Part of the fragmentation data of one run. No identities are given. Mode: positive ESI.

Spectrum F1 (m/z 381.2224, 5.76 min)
strong (>30%): 190.9492 246.0765 381.2226
medium (5-30%): 85.0624 111.0808 117.9962 200.1271 214.9485 218.0046 229.1976 233.0365 239.1532 263.0767 265.0313 290.8988 317.1968 323.1631 335.9739 348.1723 359.2357 360.1535 360.9476 361.3071 362.2844 362.3564 363.1758 367.1182 379.2498

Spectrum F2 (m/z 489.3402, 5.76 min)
strong (>30%): 489.3372
medium (5-30%): 83.0485 176.1005 187.1432 193.1211 223.1360 232.1405 243.1736 244.0594 253.0669 261.1648 329.1790 330.2131 331.2199 333.9620 357.1402 367.2059 377.2801 432.8511 440.2867 460.0473 469.1559 470.3865 471.3151 483.9846 486.3401 487.2321 487.3014

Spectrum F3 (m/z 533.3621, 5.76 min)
strong (>30%): 531.3444 531.7913 533.3655
medium (5-30%): 101.0943 109.1021 143.1060 169.2110 187.1133 191.1474 251.1349 260.1102 277.2256 279.1022 289.1792 297.1134 337.1028 344.6696 366.2601 371.0320 407.1582 424.4771 442.7891 474.1122 495.3628 497.3505 503.8826 507.5011 518.3707

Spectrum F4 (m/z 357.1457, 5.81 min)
strong (>30%): 355.1501 357.1504
medium (5-30%): 106.0538 123.1219 142.9279 168.1124 172.9415 177.8337 190.9554 192.9502 209.0804 226.9038 245.2346 263.0841 263.2327 275.1614 275.2110 294.2755 305.1490 320.2341 327.9095 337.2795
weak (<5%): 191.0600

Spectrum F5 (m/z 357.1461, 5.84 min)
strong (>30%): 357.1466
medium (5-30%): 103.0606 106.0478 123.1198 135.1214 148.0467 172.9496 191.0988 211.2026 230.1827 263.2364 264.2422 292.1652 311.2115 311.2361 317.2162 317.2410 319.1273 321.2154 322.1262 322.2835 336.6768 339.2322 341.1202 355.0713 355.1619 355.2456

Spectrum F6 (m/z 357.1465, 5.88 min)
strong (>30%): 357.1448
medium (5-30%): 102.0400 116.9972 130.0900 132.0187 135.1189 142.9422 148.0635 163.0718 190.9554 214.0977 225.1344 262.1193 263.2296 293.0982 296.3050 306.8980 321.2436 326.1737 327.3149 332.2005 340.2082 340.2449 341.1381 355.1534 355.2135 355.2885
weak (<5%): 296.2810

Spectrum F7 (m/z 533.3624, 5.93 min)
strong (>30%): 533.3660
medium (5-30%): 85.1015 121.1019 206.9755 208.0857 232.0842 233.0773 252.9258 261.2178 273.1704 318.9994 319.3801 329.0725 355.2742 356.1043 363.2044 363.2766 446.3945 463.1991 489.4970 493.2183 507.2169 512.2617 516.0413 522.7219 530.3578 530.5964 531.3577

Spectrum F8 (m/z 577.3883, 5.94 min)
strong (>30%): 577.3915
medium (5-30%): 111.0500 175.1066 217.1041 234.1853 255.1731 265.2274 267.1444 269.1434 276.1672 299.1645 304.1973 315.2120 319.2271 339.2875 341.2160 351.1273 352.1356 401.4465 421.3596 447.7040 461.2639 481.3841 488.8275 538.3033 542.1265 574.3828 575.4107

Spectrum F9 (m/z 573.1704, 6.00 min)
strong (>30%): 573.1732
medium (5-30%): 86.1055 161.0588 217.1212 227.1258 231.1018 233.0746 244.2314 259.1581 260.0822 277.0940 277.1404 281.0596 293.2243 325.1746 339.1804 367.2416 381.0934 393.1654 443.3692 451.1421 495.2271 515.3301 527.9974 569.7327 571.1755 571.2936 571.4119

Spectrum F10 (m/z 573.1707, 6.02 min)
strong (>30%): 573.1655
medium (5-30%): 175.0744 189.1158 229.1408 233.0583 249.1449 257.0654 301.1542 331.2026 340.7625 347.1557 385.0960 399.1740 418.2970 420.2216 426.2935 433.7309 472.2549 485.2088 493.3227 495.1556 531.1130 537.2498 570.3216 570.3691 570.4453 571.3017 571.3587

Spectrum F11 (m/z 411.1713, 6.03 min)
strong (>30%): 393.1678 411.1750
medium (5-30%): 109.1023 132.1009 156.9953 171.0712 186.0691 212.1176 225.1610 225.8488 238.8705 243.1431 261.1670 279.1861 287.1826 305.1961 306.2001 313.2000 322.9300 331.2144 332.2145 338.1391 347.2002 349.2167 350.2348 364.0538 393.1135 394.3701

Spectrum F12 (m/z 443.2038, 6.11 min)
strong (>30%): 443.2048
medium (5-30%): 128.0312 148.1192 181.1206 195.0555 204.1796 230.9292 259.0074 285.0667 307.1526 323.2382 325.2068 337.2063 345.2404 359.8827 360.0414 375.2456 381.1944 401.1703 413.3310 419.1749 420.1649 423.1624 425.1845 437.1931 438.4140 439.1941 440.9529

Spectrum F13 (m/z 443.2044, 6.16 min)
strong (>30%): 363.3123 443.2066
medium (5-30%): 160.9529 174.1617 177.1150 195.1253 213.0938 236.1978 240.9254 240.9934 276.9972 288.1859 301.2725 319.2232 348.1963 363.2383 364.1687 364.3163 401.1707 402.1687 405.1695 419.1335 419.1743 419.2109 424.1550 433.1971 435.2264 437.1887

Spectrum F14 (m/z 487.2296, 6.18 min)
strong (>30%): 487.2309
medium (5-30%): 110.1032 117.0898 135.0795 139.1134 159.1211 181.0375 189.1106 201.0982 203.0827 221.1363 229.0778 239.0662 273.1731 277.0078 293.2072 308.1761 349.3228 367.2845 380.2308 383.2697 399.1148 408.3540 449.3099 451.3172 453.5368 484.2843 485.2017

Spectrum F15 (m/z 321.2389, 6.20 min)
strong (>30%): 321.2395
medium (5-30%): 124.0319 135.1191 263.2448 319.2233 319.2838

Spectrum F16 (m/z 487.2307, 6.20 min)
strong (>30%): 487.2333
medium (5-30%): 109.0964 127.1137 131.0824 133.0868 142.9400 144.1138 165.1384 167.0711 177.0991 193.1608 217.1303 239.1504 246.1496 251.1308 288.9302 293.2043 307.0903 329.2204 338.2756 369.3365 392.1439 407.3340 448.3908 458.8288 461.2250 471.3651 481.1697

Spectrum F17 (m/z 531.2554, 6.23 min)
strong (>30%): 531.2583
medium (5-30%): 172.8137 179.1859 189.0426 189.1659 192.8816 243.0323 257.0025 290.2081 314.2229 315.1026 339.2437 411.3045 412.3085 413.9357 423.1596 443.8024 467.1810 471.2273 484.5267 487.2967 495.2507 522.9636 525.2410 529.3130 529.3560
weak (<5%): 410.6765 512.3340

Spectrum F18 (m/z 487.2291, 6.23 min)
strong (>30%): 407.3335 487.2319
medium (5-30%): 133.0852 177.0464 177.1179 190.9642 230.1830 233.0805 239.1609 248.1599 256.1445 257.2617 288.9271 306.2223 332.1941 369.2604 372.1899 387.2460 408.3889 419.1707 424.3362 445.2888 454.7051 466.2260 469.3185 475.2607 477.2642 484.3470

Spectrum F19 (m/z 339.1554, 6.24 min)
strong (>30%): 213.0446 339.1592
medium (5-30%): 250.9409 279.1539 304.8856 311.1768 316.1427 323.2534 337.1001

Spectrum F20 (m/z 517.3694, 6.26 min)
strong (>30%): 517.3683
medium (5-30%): 226.1065 227.1389 235.1518 245.1317 245.1940 285.0937 294.1286 294.1628 302.3100 309.8914 313.2343 355.2733 384.3113 385.2254 399.2938 418.8393 424.2323 451.2748 457.3277 480.7889 481.3654 482.3622 498.5031 514.4217 515.2667 515.3287 515.3736

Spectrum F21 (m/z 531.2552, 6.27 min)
strong (>30%): 531.2545
medium (5-30%): 83.0469 135.1163 177.1236 189.1156 208.9993 229.1376 237.0639 239.0827 241.0544 265.1387 275.0882 277.1730 289.1356 305.1693 361.0768 374.8052 377.1993 403.2463 411.3061 414.0147 451.2993 451.3659 493.5921 509.2125 529.3097 529.3260 529.3463

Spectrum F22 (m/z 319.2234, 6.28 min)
strong (>30%): 319.2229
medium (5-30%): 95.0737 209.1836 214.1263 239.0919 280.8987 301.2138 302.1397 303.0543 303.2554 315.0621

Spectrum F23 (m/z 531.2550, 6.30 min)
strong (>30%): 451.3701 531.2593
medium (5-30%): 155.1397 177.1176 192.9919 201.1492 209.0979 209.1526 236.1609 237.1259 245.1101 249.1454 263.9087 289.2144 293.1700 317.1746 343.2861 371.2430 373.0580 414.2672 432.2648 438.2810 445.2880 451.3218 457.2898 522.0112 524.2932 529.3493

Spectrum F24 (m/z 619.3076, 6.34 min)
strong (>30%): 619.3095
medium (5-30%): 499.3613
weak (<5%): 127.0777 195.0640 217.2065 239.0874 239.1142 257.2415 295.2263 297.2383 308.2602 319.2283 337.1956 337.2432 355.0898 394.2919 429.3342 433.2674 455.9919 497.2238 499.4422 500.3659 501.3801 539.3525 539.4324 598.5133 604.3593 613.3419

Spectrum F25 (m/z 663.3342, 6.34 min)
strong (>30%): 663.3372
medium (5-30%): 543.3862
weak (<5%): 127.1046 177.1069 207.0669 239.0874 251.2055 255.1632 265.1066 337.2182 367.3373 371.1595 371.1688 389.2740 399.2941 405.2254 419.1699 440.2343 461.3145 487.1155 499.3603 543.4527 544.3794 544.4065 559.3787 583.3876 660.3279 661.4468

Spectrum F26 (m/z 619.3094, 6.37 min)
strong (>30%): 619.3093
medium (5-30%): 349.1782 368.1702 499.3633 500.3707
weak (<5%): 217.1216 237.0740 251.2278 253.0999 277.1442 281.1001 301.1344 307.2578 311.1835 314.2014 319.9283 339.2522 340.0213 369.2485 446.2596 451.3011 455.3376 481.3096 539.3535 542.3581 585.4413 617.2825 617.6210

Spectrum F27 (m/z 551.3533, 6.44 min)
strong (>30%): 551.3574
medium (5-30%): 89.0331 159.1263 171.0716 172.0733 205.1941 245.1382 251.1297 279.1600 289.1771 290.2279 298.3139 301.1860 309.2225 350.1945 393.2012 424.1836 468.2051 473.3503 477.4895 479.2405 493.1380 501.8351 505.2940 515.3486 527.9796 536.9819 549.3098

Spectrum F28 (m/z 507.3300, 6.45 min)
strong (>30%): 507.3280
medium (5-30%): 89.0670 130.0447 171.1185 176.9851 191.0711 215.1393 233.0831 251.0824 263.2039 283.1839 293.2211 312.1149 325.1030 364.8758 372.9003 388.2099 421.2257 429.3070 431.2758 455.1970 467.3093 468.3015 475.2467 498.4903 505.1597 505.4014 505.8044

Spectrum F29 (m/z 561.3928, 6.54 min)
strong (>30%): 561.3963
medium (5-30%): 123.0443 166.8904 180.0819 223.0234 246.1613 251.1102 263.2000 303.0822 305.1694 314.1722 319.2224 325.2315 331.1264 353.0617 361.2019 387.2483 429.3456 465.1410 498.1557 501.3343 530.2229 540.2945 546.5803 558.8420 559.3176 559.3533 559.3842

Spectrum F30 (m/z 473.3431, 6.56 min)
strong (>30%): 473.3440
medium (5-30%): 109.0648 149.0924 159.1158 208.1424 223.1810 250.9397 252.2696 257.1770 278.0889 293.1044 299.1667 325.0591 333.1879 352.1417 355.1677 365.0955 369.2243 383.9945 385.0333 391.2479 418.8224 433.1834 435.1877 443.7752 452.2053 455.4423 471.2684

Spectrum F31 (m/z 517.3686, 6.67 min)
strong (>30%): 517.3740
medium (5-30%): 149.1293 178.1022 184.0728 189.0422 209.1497 283.2241 284.0726 312.1993 317.2053 330.8554 387.2100 395.3246 421.3622 425.2506 439.4073 449.3482 450.7973 451.1610 468.0672 482.4064 486.2719 500.3505 508.3381 514.3433 515.1768 515.2130 515.2807

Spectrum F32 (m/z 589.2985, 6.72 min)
strong (>30%): 589.2938
medium (5-30%): 125.0983 177.1298 219.1296 221.1358 239.0842 243.0807 243.1375 263.0932 263.1588 264.1667 266.0767 321.2356 352.2013 365.0992 367.2065 427.2846 465.1621 469.3404 475.2279 477.3358 488.9706 501.2136 509.3428 510.3456 585.8342 586.8999 587.3656

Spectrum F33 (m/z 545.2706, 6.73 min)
strong (>30%): 545.2718
medium (5-30%): 133.0891 162.0988 213.1686 217.1060 228.1319 257.0620 271.2602 287.1817 301.0226 308.1964 329.2108 330.2197 343.2277 359.8782 361.0389 371.1936 371.2320 377.2612 387.2502 420.0131 425.3260 426.3219 441.3159 451.1724 542.2354 542.4441 543.3383

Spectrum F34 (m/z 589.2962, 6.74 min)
strong (>30%): 589.2985
medium (5-30%): 195.0552 214.1205 278.1088 333.8498 348.2436 374.2426 469.3490 506.1704
weak (<5%): 109.1002 204.0797 219.1149 239.0920 275.1444 293.2101 303.1064 333.2387 351.2528 373.2378 381.2949 417.0758 431.1259 471.3938 485.3533 509.3443 511.3495 525.3320 587.4038

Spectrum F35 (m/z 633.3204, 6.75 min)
strong (>30%): 633.3232
medium (5-30%): 112.0782 513.3777 553.3651
weak (<5%): 141.0884 155.0549 170.1062 193.0439 233.1524 237.0865 239.0775 265.0930 278.2151 284.1088 285.1302 312.1527 345.0807 348.7306 361.0580 425.3339 475.3106 512.0117 514.3690 548.2109 605.3030 630.2837 630.3969 631.4077

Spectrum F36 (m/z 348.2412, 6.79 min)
strong (>30%): 223.0506 311.1855 329.2028 348.2406
medium (5-30%): 95.0835 97.0649 121.1003 135.1210 143.1087 151.1421 157.1226 164.1491 219.2187 220.2189 237.2253 247.1529 255.2518 293.1455 293.1733 294.1800 311.2549 312.1811 312.2057 316.1875 329.1364 330.2031 331.2817 333.3008

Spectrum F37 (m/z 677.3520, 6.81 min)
strong (>30%): 351.2484 557.4023 677.3516
medium (5-30%): 177.0927 240.9869 311.1900 349.1962 349.3786 352.2521 359.2370 387.9821 404.7202 469.3474 479.2270 499.8424 500.5862 537.1522 553.3811 557.3467 597.4409 597.4572 597.4725 634.3210
weak (<5%): 91.0228 236.9878 283.1131 287.1384 348.2368

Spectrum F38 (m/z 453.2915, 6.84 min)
strong (>30%): 123.1130 223.2172 240.2425 336.6837 418.0085 433.2011 437.5306 453.2957
medium (5-30%): 133.0894 249.0636 258.9901 272.0749 275.1747 283.1602 340.2191 346.0069 375.1917 378.1949 379.1637 385.1783 391.2644 398.1725 398.2043 409.3004 422.1759 426.5162 434.6901 451.2313

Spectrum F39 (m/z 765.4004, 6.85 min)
strong (>30%): 765.4080
medium (5-30%): 195.0667 209.1525 251.0791 283.1066 287.1351 323.1918 334.2545 345.6773 350.8207 399.2382 417.2718 450.2687 474.1400 543.8378 595.2774 609.6334 644.8016 645.4034 645.4617 646.4553 663.4786 664.4742 685.5056 686.4444 725.3512 733.5751 763.5589

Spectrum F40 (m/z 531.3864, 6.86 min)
strong (>30%): 531.3857
medium (5-30%): 97.1001 207.0407 313.2160 435.1880 528.3888 528.4409 529.3531
weak (<5%): 129.1037 262.2254 273.3111 289.2105 327.2352 331.1592 349.1837 355.2469 372.2577 385.2017 388.2485 395.1736 449.2293 451.2914 472.3113 482.0820 490.5226 494.1770 506.2470 529.3985

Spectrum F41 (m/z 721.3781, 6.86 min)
strong (>30%): 721.3815
medium (5-30%): 173.1378 236.2126 252.8775 281.2463 283.0901 291.1577 293.2036 301.0541 309.1345 316.1522 345.1143 385.1665 393.2756 407.1674 407.2397 442.7610 472.0560 536.7779 601.4272 602.4388 610.3016 621.4340 622.8568 646.8759 678.7848 683.4988 706.1387

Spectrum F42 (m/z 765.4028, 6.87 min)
strong (>30%): 765.3997
medium (5-30%): 233.1739 256.2583 285.1708 307.1454 309.1356 331.1701 385.2134 404.2352 405.2087 444.8083 451.3126 461.1598 475.1634 508.6651 573.4030 583.2109 599.0386 645.4643 646.4570 662.5139 664.4580 666.4697 674.6403 685.4982 686.5063 686.5741 761.4890

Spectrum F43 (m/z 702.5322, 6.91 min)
strong (>30%): 702.5323
medium (5-30%): 89.0605 131.0726 133.0821 133.1120 167.1012 177.1111 184.0714 213.8988 235.1267 239.1502 287.1139 289.2098 346.8842 347.2478 367.2442 417.2379 465.3622 486.2744 523.7850 619.0739 619.4390 620.4433 674.1371 685.5093 686.5104 700.4184 700.4701

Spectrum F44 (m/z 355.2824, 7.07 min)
strong (>30%): 123.1137 245.2221 264.2446 353.2706 355.2784
medium (5-30%): 95.0854 109.0628 113.0903 119.0849 124.1246 127.1110 133.0999 147.1172 161.1308 163.1452 165.1686 175.1270 175.1508 178.1682 179.1451 203.1817 263.2065 263.2375 264.2219 265.2556 312.1845 331.8987 337.2863

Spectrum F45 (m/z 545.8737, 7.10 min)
strong (>30%): 133.0779 145.1002 177.1154 179.1427 196.0887 197.2281 227.1258 243.1526 251.1042 260.1465 266.1876 270.2514 311.2567 352.7591 363.1997 402.1960 408.2131 431.7056 439.2400 482.2966 521.3056 525.2872 526.3192 530.2832 537.0643 537.3413 543.1504 544.3607

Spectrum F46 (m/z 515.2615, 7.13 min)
strong (>30%): 515.2643
medium (5-30%): 89.0651 99.1157 133.0850 133.1194 134.0908 142.9375 177.1208 190.0293 239.1512 265.1655 295.0690 311.1692 327.1962 355.6680 387.2414 388.1590 398.9799 415.2772 435.2138 435.3766 455.3118 483.3123 490.2942 491.9182 495.9858 513.3586 513.4200

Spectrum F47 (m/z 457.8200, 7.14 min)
strong (>30%): 85.1178 89.0609 127.1493 133.0877 166.0914 173.0724 177.1120 188.1176 197.2269 210.1298 221.2221 240.1590 242.9321 254.1523 260.2074 283.1734 285.2876 295.2669 333.1810 428.8345 437.2246 448.3435 449.3097 449.8056 451.1732 455.3171 455.3536 456.3102

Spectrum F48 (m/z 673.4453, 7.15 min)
strong (>30%): 673.4476
medium (5-30%): 105.0716 133.0963 149.1340 167.1299 327.1885 345.2366 358.2373 375.1914 387.2487 398.0371 399.2061 419.2183 465.2445 489.3238 509.2493 553.2684 554.7027 577.7557 593.3302 603.3088 604.2655 643.3506 655.5103 658.4760 659.3604 669.4933 671.0246

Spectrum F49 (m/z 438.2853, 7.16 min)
strong (>30%): 438.2861
medium (5-30%): 95.0894 127.1336 133.0828 141.1619 145.0234 172.1305 173.0829 177.1077 197.2253 203.1876 207.0551 245.2282 253.1722 267.1892 276.1598 329.6896 333.1860 377.2271 378.2095 387.1703 393.1967 413.7642 414.3274 421.2053 427.2359 427.2958 428.3055

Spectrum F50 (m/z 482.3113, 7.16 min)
strong (>30%): 89.0574 131.1072 133.0865 212.2221 239.1077 241.2403 249.1388 285.2852 292.8253 373.2113 378.2140 388.2447 410.2273 436.1609 464.7850 465.2101 480.3664 480.5442 480.8062
medium (5-30%): 117.0919 181.0080 265.0516 461.0103 465.2531

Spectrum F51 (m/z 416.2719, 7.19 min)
strong (>30%): 416.2776
medium (5-30%): 89.0577 133.0875 189.0618 189.1412 221.1339 232.1268 251.0008 307.1813 325.1862 331.2184 339.2913 349.1934 391.7540 406.2932 406.6666 413.7736 414.2509 414.3206 414.3773 414.4382

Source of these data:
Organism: Homo sapiens
Instrument: maXis
Clinical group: healthy
Time: Week 7
Method: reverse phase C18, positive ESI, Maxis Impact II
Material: skin swab, upper back
Project: Lululemon clothes study
MassIVE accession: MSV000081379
